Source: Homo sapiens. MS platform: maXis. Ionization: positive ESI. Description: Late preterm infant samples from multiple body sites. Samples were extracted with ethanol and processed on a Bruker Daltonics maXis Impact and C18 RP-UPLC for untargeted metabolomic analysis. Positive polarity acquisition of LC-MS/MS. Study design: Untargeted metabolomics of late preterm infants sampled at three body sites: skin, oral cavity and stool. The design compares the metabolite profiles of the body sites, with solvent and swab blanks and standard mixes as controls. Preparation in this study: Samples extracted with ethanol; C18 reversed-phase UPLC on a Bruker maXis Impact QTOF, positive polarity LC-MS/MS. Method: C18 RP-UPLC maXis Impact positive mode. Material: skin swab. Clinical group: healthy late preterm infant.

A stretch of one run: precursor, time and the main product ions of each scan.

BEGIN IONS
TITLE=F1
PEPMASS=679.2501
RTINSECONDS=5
337.1046 45
338.1129 7
365.1373 100
366.1409 21
END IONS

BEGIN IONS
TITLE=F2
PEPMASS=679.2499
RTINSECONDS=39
337.1051 42
338.1083 12
365.1352 100
366.1396 21
367.1432 5
END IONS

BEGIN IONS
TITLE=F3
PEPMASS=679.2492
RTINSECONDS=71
337.1042 59
338.1038 9
365.1349 100
366.1382 21
367.1389 4
END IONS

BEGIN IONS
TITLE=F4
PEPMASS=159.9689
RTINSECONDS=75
105.0441 3
115.0539 16
117.0678 13
128.0518 4
143.0729 28
144.0809 100
145.0630 4
145.0824 8
155.0606 9
END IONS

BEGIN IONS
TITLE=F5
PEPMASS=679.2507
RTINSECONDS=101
337.1042 52
338.1042 9
365.0845 4
365.1353 100
366.1360 17
END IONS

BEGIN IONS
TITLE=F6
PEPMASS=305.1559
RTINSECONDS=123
137.0587 14
305.1553 100
END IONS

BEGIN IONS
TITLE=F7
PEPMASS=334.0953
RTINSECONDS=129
105.0335 25
149.0587 100
150.0626 8
END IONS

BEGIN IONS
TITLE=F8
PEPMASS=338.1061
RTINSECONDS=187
121.0404 21
139.0481 25
161.0052 19
187.0804 17
338.1035 100
END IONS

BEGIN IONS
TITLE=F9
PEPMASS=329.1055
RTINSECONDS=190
98.9742 10
105.0336 41
110.9729 4
116.9859 7
134.9967 8
149.0583 100
159.0799 6
167.0704 11
181.0496 8
187.0796 6
201.0465 4
219.1024 8
221.0830 4
249.1117 10
END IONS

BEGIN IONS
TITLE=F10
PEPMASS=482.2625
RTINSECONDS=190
151.0386 9
181.0494 68
205.0867 25
207.0985 21
251.1766 9
265.1392 11
267.1559 12
281.1382 11
480.2744 9
482.2607 100
END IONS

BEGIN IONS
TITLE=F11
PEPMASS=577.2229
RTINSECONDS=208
167.0681 2
168.0721 1
261.1079 2
265.1400 3
267.1554 30
268.1595 2
307.1498 2
309.1426 2
337.1029 11
365.1364 3
366.1402 2
445.1800 1
479.1551 2
577.2220 100
END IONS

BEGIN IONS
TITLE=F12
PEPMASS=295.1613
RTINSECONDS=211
93.0449 5
95.0871 4
97.0653 3
105.0687 3
121.0404 20
139.0501 100
139.1097 4
140.0504 6
177.0622 5
227.0609 4
295.1608 28
END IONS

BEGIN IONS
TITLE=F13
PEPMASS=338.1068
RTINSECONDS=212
89.0617 41
124.0799 19
133.0865 26
167.0666 22
245.0654 28
263.0656 25
338.1068 100
END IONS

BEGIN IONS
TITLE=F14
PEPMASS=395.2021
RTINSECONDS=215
105.0330 9
149.0591 7
151.0375 11
211.0933 6
227.0559 6
233.0756 6
245.0713 10
263.0793 12
379.1732 6
393.1886 14
395.2029 100
END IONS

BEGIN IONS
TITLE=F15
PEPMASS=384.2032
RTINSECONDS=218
144.0782 9
149.0639 11
178.1209 12
183.1467 11
205.1301 15
381.1922 19
381.6997 17
384.2022 100
END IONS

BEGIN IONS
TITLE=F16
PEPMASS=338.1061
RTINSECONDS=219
139.0498 15
147.0451 11
167.0709 16
267.1604 14
275.2078 19
303.2045 51
304.1987 15
318.2097 11
319.2015 11
321.2158 100
336.1847 11
336.2155 14
338.1045 54
END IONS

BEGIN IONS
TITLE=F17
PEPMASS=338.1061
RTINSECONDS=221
105.0334 100
106.0375 24
149.0590 20
163.0271 25
179.0016 31
197.0114 57
215.0213 96
216.0237 21
230.0686 83
231.0715 27
267.0513 41
268.0570 19
285.0637 65
286.0657 26
END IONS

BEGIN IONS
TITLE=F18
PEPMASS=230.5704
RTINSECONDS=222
77.0394 6
95.0491 11
105.0335 99
106.0373 11
149.0590 53
150.0630 7
160.9897 14
163.0255 6
179.0003 37
181.0369 4
197.0115 69
198.0149 5
215.0212 100
216.0249 9
END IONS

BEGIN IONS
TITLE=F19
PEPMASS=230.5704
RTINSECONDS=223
77.0395 6
95.0489 9
105.0340 88
106.0369 13
145.0166 4
149.0589 44
150.0625 4
160.9903 13
163.0258 5
179.0006 37
181.0371 4
197.0111 57
215.0213 100
216.0260 7
END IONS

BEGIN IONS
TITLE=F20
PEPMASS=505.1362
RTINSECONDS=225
160.9915 8
178.9998 11
197.0107 26
215.0219 48
216.0260 5
233.0780 5
249.0432 11
267.0532 60
285.0629 100
286.0648 13
295.0467 76
296.0521 10
313.0575 75
314.0594 10
END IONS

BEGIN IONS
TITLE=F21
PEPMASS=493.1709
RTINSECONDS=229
151.0381 22
197.0128 30
215.0231 45
249.0442 15
263.0817 20
267.0519 68
281.1319 17
281.1681 17
283.0857 16
285.0322 15
285.0630 100
301.0937 90
303.0291 50
319.1031 44
END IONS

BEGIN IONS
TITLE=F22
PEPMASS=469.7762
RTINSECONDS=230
89.0616 31
102.0683 41
124.0806 24
133.0832 85
149.0576 42
177.1092 59
215.0198 33
233.0767 46
261.1092 100
267.0547 23
285.0667 37
447.2354 28
467.2288 44
467.2728 60
END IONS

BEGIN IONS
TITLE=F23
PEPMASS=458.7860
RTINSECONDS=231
89.0605 15
133.0855 16
144.0748 8
149.0583 12
177.1113 6
233.0789 100
234.0785 10
249.1470 24
251.1646 6
267.0495 6
285.0618 7
456.2293 5
456.2911 5
457.2305 6
END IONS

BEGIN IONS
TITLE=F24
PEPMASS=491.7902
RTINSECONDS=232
89.0605 67
133.0858 100
144.0790 31
166.0875 20
215.0200 28
233.0779 31
262.1235 19
281.1367 31
281.1692 19
283.0858 19
285.0620 63
301.0962 46
303.0240 25
469.7481 20
END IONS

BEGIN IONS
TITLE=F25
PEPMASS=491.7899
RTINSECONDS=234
89.0604 97
102.0673 34
111.0741 19
124.0818 38
133.0845 100
144.0770 25
166.0909 26
177.1111 43
215.0194 47
249.0447 19
267.0552 25
277.1008 18
285.0630 33
303.0265 20
END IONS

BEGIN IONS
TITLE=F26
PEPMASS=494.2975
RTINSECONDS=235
89.0594 63
102.0688 37
124.0814 45
133.0853 99
177.1122 72
215.0204 80
267.0500 55
281.1332 31
283.1501 44
285.0635 100
303.0303 55
491.2636 66
491.7542 29
492.2669 30
END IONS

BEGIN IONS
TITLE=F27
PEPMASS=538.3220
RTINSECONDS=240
80.0549 14
89.0618 57
102.0692 21
124.0781 16
125.0965 11
133.0852 100
177.1100 19
243.0909 15
261.0970 36
325.1243 11
337.1051 29
535.2792 42
535.7908 15
536.2906 19
END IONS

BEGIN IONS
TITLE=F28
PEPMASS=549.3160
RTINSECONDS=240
89.0598 5
133.0862 7
177.1108 4
233.0782 12
337.1036 100
338.1049 20
END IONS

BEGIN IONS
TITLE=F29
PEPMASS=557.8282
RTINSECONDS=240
89.0612 100
133.0844 96
144.0758 71
146.0950 15
149.0591 28
166.0897 39
177.1114 99
199.0978 16
221.1388 25
259.0822 34
277.0945 71
337.1013 38
371.0745 16
555.1948 25
END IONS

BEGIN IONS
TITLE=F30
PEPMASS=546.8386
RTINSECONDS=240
89.0598 3
133.0849 5
233.0771 13
337.1031 100
338.1059 17
545.2820 4
END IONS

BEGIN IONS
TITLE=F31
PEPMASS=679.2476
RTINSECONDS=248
337.1017 47
338.1082 13
365.1350 100
366.1353 18
END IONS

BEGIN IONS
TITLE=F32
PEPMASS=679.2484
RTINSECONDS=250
181.0473 4
337.1025 54
338.1084 7
365.1352 100
366.1385 26
367.1367 4
END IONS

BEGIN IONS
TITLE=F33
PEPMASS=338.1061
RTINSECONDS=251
105.0334 57
147.1148 27
197.0153 26
215.0222 49
296.0978 26
336.1886 36
338.1076 100
END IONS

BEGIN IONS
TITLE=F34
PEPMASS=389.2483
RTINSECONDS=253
105.0320 3
181.0488 3
192.1071 2
215.0244 4
217.0803 3
246.1540 3
247.0856 5
251.1235 2
387.2188 4
389.2493 100
END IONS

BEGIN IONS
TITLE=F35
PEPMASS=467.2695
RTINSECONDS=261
121.0397 15
139.0500 70
140.0583 5
149.0561 5
149.0943 5
163.0764 5
211.1366 6
251.1249 11
447.2445 5
449.2693 11
464.2530 5
465.2469 17
467.2710 100
END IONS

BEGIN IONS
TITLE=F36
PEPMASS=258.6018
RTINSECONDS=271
95.0498 4
105.0338 100
106.0386 9
160.9900 11
163.0751 46
164.0777 7
179.0013 22
197.0114 51
211.0284 4
215.0215 78
216.0256 6
229.0349 3
233.0341 7
END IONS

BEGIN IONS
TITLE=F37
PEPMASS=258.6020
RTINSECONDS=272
95.0494 4
105.0335 100
106.0359 8
133.0162 4
160.9904 7
163.0740 38
164.0790 6
179.0005 20
193.0190 3
197.0116 41
211.0283 5
215.0214 75
216.0227 5
233.0310 6
END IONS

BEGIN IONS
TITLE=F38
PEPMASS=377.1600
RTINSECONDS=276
105.0337 19
145.0693 8
160.9904 8
179.0012 19
191.0588 11
197.0111 34
197.0822 21
206.0869 14
209.0671 12
215.0216 58
258.1000 100
277.0736 7
295.0837 45
313.0946 27
END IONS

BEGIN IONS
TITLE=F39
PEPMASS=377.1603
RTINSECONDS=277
105.0335 24
179.0011 18
191.0583 12
197.0120 43
197.0820 26
206.0869 13
209.0666 13
215.0212 74
216.0249 8
258.0999 100
277.0739 10
295.0838 49
296.0891 8
313.0949 27
END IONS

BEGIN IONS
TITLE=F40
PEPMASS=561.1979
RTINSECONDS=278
179.0007 9
197.0107 19
215.0218 34
255.0519 8
261.1085 12
277.0749 6
295.0832 39
296.0883 8
313.0945 56
314.0975 9
323.0784 100
324.0813 17
341.0892 77
342.0914 16
END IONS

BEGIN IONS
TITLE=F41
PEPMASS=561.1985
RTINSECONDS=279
179.0008 13
197.0112 20
215.0202 41
237.0399 5
255.0542 6
261.1088 12
277.0695 7
295.0827 40
313.0951 56
314.0964 7
323.0791 100
324.0825 16
341.0899 72
342.0904 8
END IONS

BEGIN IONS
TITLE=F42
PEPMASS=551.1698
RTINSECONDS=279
163.0732 12
179.0009 13
197.0110 23
215.0208 56
255.0542 9
261.1067 9
277.0741 10
295.0838 73
313.0942 92
314.0962 18
331.0605 100
332.0660 17
333.0564 35
515.1918 11
END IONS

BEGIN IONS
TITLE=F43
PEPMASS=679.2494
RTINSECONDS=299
337.1040 68
338.1046 13
351.2141 6
365.1354 100
365.1947 4
366.1378 22
367.1165 15
387.2025 4
END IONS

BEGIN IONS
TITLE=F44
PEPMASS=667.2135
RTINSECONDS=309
337.1036 54
338.1069 10
353.0986 100
354.1027 20
355.1054 4
END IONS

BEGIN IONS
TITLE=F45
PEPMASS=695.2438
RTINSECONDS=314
338.1084 9
351.1717 4
353.0995 97
354.1030 13
363.1748 5
365.1361 100
365.2781 7
366.1385 19
367.1084 9
367.1414 4
369.1920 4
383.1736 4
385.1947 4
693.3802 4
END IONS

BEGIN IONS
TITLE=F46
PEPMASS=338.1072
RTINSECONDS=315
105.0336 30
121.0424 37
149.0584 44
215.0228 45
240.2317 99
322.2019 35
336.1815 41
336.2205 48
336.2631 31
338.1073 100
END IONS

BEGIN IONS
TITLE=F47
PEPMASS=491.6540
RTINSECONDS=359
105.0337 27
149.0594 51
150.0623 5
197.0118 6
215.0223 9
267.0540 5
285.0637 8
334.0953 100
335.0981 12
345.0637 3
371.0791 11
389.0901 8
475.1057 27
476.1083 7
END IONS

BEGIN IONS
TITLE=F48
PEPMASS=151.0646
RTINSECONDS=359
77.0397 19
95.0495 31
96.0527 4
105.0355 100
106.0385 17
149.0595 19
END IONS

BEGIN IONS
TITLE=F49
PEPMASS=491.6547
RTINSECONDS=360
105.0338 30
149.0594 52
150.0628 5
179.0016 3
197.0117 6
215.0225 9
267.0530 5
285.0636 8
334.0954 100
335.0978 12
371.0792 11
389.0898 9
475.1055 27
476.1091 7
END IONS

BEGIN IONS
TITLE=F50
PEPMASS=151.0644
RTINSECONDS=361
77.0396 21
95.0498 32
96.0526 3
105.0356 100
106.0384 15
149.0596 18
END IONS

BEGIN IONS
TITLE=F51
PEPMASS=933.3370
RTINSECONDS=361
469.0468 9
619.2230 100
620.2266 34
621.2253 11
637.2330 11
638.2369 4
END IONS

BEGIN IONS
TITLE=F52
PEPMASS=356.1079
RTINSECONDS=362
105.0338 43
119.0494 12
149.0594 100
150.0621 5
197.0134 4
215.0226 12
285.0607 3
311.0786 5
END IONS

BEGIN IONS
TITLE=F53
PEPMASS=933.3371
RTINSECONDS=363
469.0475 8
619.2233 100
620.2263 34
621.2247 11
637.2330 10
638.2352 4
669.3263 3
END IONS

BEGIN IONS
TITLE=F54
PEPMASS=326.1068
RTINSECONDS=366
95.0494 6
105.0343 77
106.0367 7
149.0590 100
150.0632 7
181.0324 4
199.0454 24
200.0436 5
207.0497 3
225.0616 12
END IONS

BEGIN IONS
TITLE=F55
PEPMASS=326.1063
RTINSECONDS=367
95.0497 5
105.0348 54
149.0596 100
150.0636 10
199.0449 21
200.0456 7
225.0596 13
303.0691 5
END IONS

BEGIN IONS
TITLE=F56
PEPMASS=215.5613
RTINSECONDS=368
56.9687 8
77.0399 6
95.0504 12
105.0339 100
106.0386 5
160.9906 19
179.0001 52
180.0049 6
184.0025 4
197.0121 89
202.0124 5
END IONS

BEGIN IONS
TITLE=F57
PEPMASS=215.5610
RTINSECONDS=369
56.9681 12
77.0398 9
95.0494 31
105.0334 83
106.0362 7
160.9896 16
179.0008 45
197.0118 100
198.0170 6
END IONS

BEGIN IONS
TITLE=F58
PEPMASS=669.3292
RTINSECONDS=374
233.0776 7
261.1008 4
337.1046 100
338.1076 22
353.0980 6
353.1991 3
355.2148 8
371.2098 10
372.2166 4
373.2250 45
374.2285 10
391.2368 21
392.2430 3
669.3298 8
END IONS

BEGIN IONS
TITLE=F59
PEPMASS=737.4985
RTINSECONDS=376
149.0608 2
337.1038 5
365.1404 3
419.2931 3
423.1815 5
674.3002 3
734.3238 6
735.3190 3
737.5015 100
END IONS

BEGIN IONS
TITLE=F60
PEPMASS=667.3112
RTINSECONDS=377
233.0762 4
247.0846 5
261.0994 4
337.1045 100
338.1072 19
351.1194 63
352.1219 11
353.0953 5
353.1993 3
355.2126 5
371.2104 14
373.2261 25
389.2185 4
391.2383 12
END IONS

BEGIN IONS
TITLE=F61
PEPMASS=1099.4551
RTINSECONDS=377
391.0882 3
503.2780 2
563.2941 3
683.3501 3
979.4117 4
980.4141 3
1039.4348 20
1040.4376 11
1041.4264 5
1099.4542 100
END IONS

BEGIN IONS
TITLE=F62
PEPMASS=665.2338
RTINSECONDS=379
337.1045 67
338.1078 12
351.1194 100
352.1230 23
353.1258 3
END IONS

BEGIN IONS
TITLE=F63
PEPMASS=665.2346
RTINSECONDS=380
337.1041 76
338.1079 14
351.1198 100
352.1228 21
END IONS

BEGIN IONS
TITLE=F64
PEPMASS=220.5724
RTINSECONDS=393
95.0484 13
105.0348 51
106.0362 5
150.9844 26
160.9906 16
168.9915 15
179.0011 37
180.0065 5
197.0114 74
198.0165 5
209.0283 8
212.9796 5
215.0227 100
216.0273 7
END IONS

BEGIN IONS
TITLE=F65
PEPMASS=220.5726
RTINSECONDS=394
56.9682 4
77.0388 8
95.0466 8
105.0345 80
117.0022 5
150.9842 27
160.9895 14
168.9973 10
179.0027 30
197.0101 51
198.0167 5
215.0216 100
216.0248 10
END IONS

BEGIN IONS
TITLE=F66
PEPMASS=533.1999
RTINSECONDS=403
105.0339 86
163.0750 100
164.0783 10
215.0222 15
301.1082 33
362.1263 98
363.1296 13
381.1010 14
399.1111 58
400.1141 11
503.1371 97
504.1413 29
521.1473 35
522.1497 11
END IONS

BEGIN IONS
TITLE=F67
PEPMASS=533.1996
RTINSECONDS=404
105.0338 85
163.0751 100
164.0788 12
215.0222 16
301.1089 36
362.1268 91
363.1309 11
381.1014 16
399.1111 60
400.1143 13
503.1378 92
504.1414 27
521.1475 34
522.1503 10
END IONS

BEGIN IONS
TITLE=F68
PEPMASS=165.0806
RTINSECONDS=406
77.0397 18
95.0498 31
105.0354 100
106.0384 15
END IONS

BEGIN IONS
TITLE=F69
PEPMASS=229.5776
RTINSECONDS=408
56.9676 3
77.0404 5
95.0495 6
105.0353 58
106.0379 4
117.0025 5
160.9919 11
179.0015 27
197.0119 69
215.0225 100
216.0280 3
END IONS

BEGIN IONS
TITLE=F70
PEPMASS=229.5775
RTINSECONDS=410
77.0398 7
95.0499 9
105.0341 62
106.0336 3
160.9902 9
173.0492 4
179.0007 32
180.0063 4
197.0119 68
198.0191 7
215.0225 100
216.0257 8
217.0234 4
END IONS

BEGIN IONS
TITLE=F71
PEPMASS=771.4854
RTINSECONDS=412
89.0620 6
124.0831 3
133.0883 14
144.0799 3
166.0937 3
177.1157 7
247.2091 6
291.2379 7
407.2149 2
427.1158 4
768.4684 8
768.9747 7
769.4846 5
771.4755 100
END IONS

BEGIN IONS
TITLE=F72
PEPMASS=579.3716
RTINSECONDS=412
89.0620 41
121.0682 41
124.0835 26
133.0889 100
144.0795 38
165.0941 20
166.0948 23
177.1163 48
247.2109 60
291.2370 26
363.1857 19
407.2146 41
451.2405 39
495.2657 30
END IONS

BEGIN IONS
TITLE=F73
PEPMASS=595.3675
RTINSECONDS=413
89.0625 8
102.0697 5
121.0671 8
133.0890 17
144.0800 6
177.1161 9
247.2103 8
291.2381 6
407.2103 8
451.2408 9
495.2668 5
593.3542 44
593.6901 35
595.3618 100
END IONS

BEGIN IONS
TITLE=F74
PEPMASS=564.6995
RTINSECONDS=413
89.0633 28
121.0667 38
124.0840 22
133.0888 87
144.0805 19
177.1157 42
247.2099 46
291.2383 20
407.2125 33
451.2391 37
561.4098 100
561.4985 72
562.4147 54
562.5027 56
END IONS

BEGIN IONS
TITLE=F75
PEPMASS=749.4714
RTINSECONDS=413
89.0623 4
133.0887 12
144.0793 4
166.0933 3
177.1164 5
188.1071 2
247.2103 6
291.2383 6
407.2127 2
451.2375 2
746.4543 8
746.9589 7
747.4625 4
749.4628 100
END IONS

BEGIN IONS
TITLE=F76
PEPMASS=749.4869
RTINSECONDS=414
89.0640 5
121.0692 2
133.0913 11
144.0831 3
166.0973 2
177.1194 5
247.2151 7
291.2433 6
407.2175 2
451.2471 2
746.4674 8
746.9722 8
747.4785 3
749.4763 100
END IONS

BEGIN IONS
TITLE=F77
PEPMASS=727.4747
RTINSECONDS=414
89.0639 43
121.0697 24
124.0861 21
133.0913 100
144.0826 23
166.0979 26
177.1194 53
247.2148 65
291.2432 47
407.2200 18
451.2473 24
724.4565 77
724.9582 73
725.4639 32
END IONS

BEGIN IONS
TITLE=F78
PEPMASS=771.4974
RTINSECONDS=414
89.0639 4
121.0699 2
133.0912 9
144.0825 3
166.0973 3
177.1201 5
247.2159 5
291.2443 5
407.2210 2
451.2469 3
768.4824 8
768.9904 7
769.4956 4
771.4915 100
END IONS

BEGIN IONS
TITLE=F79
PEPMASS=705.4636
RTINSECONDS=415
133.0910 6
177.1198 3
247.2157 4
365.1507 100
366.1543 19
702.4409 5
702.9440 4
END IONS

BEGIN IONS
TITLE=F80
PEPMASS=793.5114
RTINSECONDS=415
89.0639 4
121.0690 2
133.0912 9
144.0827 3
166.0960 3
177.1196 5
188.1120 2
247.2153 6
291.2443 5
451.2496 3
790.4976 6
791.0023 8
791.5068 4
793.5056 100
END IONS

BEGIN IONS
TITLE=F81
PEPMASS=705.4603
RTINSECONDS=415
89.0647 4
121.0698 2
133.0921 8
144.0837 2
177.1207 4
247.2165 5
291.2455 4
365.1527 51
366.1560 10
451.2512 2
702.4453 8
702.9468 6
703.4504 3
705.4537 100
END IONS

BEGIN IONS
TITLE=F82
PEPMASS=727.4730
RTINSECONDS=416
89.0647 3
121.0707 2
133.0926 8
144.0829 2
166.0977 3
177.1201 5
247.2169 5
291.2446 4
407.2223 2
451.2515 2
724.4573 8
724.9601 7
725.4664 4
727.4671 100
END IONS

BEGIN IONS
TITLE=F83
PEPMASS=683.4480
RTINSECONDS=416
89.0640 3
121.0702 3
133.0917 7
144.0837 2
165.0988 2
177.1204 4
247.2172 5
291.2462 3
365.1523 2
366.1550 2
680.4297 9
680.9323 7
681.4340 3
683.4395 100
END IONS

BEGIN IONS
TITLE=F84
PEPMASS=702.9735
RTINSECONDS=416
89.0643 24
121.0701 14
124.0865 11
133.0920 54
144.0828 14
165.0989 10
166.0981 12
177.1204 22
247.2169 33
291.2452 25
365.1528 100
366.1556 9
407.2216 12
451.2504 12
END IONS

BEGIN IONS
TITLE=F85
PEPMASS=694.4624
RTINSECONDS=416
89.0644 40
121.0705 24
133.0914 100
144.0836 50
147.0880 24
166.0979 38
177.1199 55
247.2170 75
291.2452 55
407.2238 39
451.2513 42
495.2787 29
669.4085 31
691.4286 35
END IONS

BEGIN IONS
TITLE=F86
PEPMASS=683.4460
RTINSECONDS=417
89.0645 3
121.0706 3
133.0922 7
144.0839 2
177.1209 4
247.2171 5
291.2465 3
365.1534 2
366.1586 2
451.2516 2
680.4298 9
680.9329 7
681.4367 3
683.4404 100
END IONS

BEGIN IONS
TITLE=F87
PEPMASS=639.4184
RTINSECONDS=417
89.0647 3
121.0707 3
133.0922 7
144.0845 2
165.0986 2
177.1205 3
247.2169 4
291.2454 3
407.2240 2
451.2507 2
636.4026 10
636.9044 7
637.4058 3
639.4116 100
END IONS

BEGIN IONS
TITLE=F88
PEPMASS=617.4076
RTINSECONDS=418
89.0647 3
121.0699 3
124.0871 2
133.0925 6
144.0830 2
177.1206 3
247.2175 4
291.2456 3
451.2523 1
540.0289 2
614.3885 11
614.8896 7
615.3912 3
617.3984 100
END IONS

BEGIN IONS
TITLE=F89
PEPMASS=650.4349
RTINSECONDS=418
89.0651 53
121.0699 34
133.0921 100
144.0836 32
166.0972 35
177.1198 51
247.2169 82
291.2458 71
337.1201 83
407.2224 53
451.2515 59
495.2788 40
625.3840 29
647.4006 30
END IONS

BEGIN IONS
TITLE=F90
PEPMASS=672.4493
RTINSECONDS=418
89.0646 56
133.0926 100
144.0830 40
166.0985 26
177.1203 54
247.2168 67
291.2442 58
407.2224 46
451.2505 51
495.2783 39
647.3934 29
647.8964 29
669.4180 49
669.9128 24
END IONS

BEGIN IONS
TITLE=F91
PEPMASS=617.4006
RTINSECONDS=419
89.0644 3
121.0702 3
124.0869 2
133.0921 5
144.0828 2
177.1201 3
247.2159 5
291.2453 2
407.2214 1
540.0305 3
614.3881 11
614.8888 7
615.3895 3
617.3961 100
END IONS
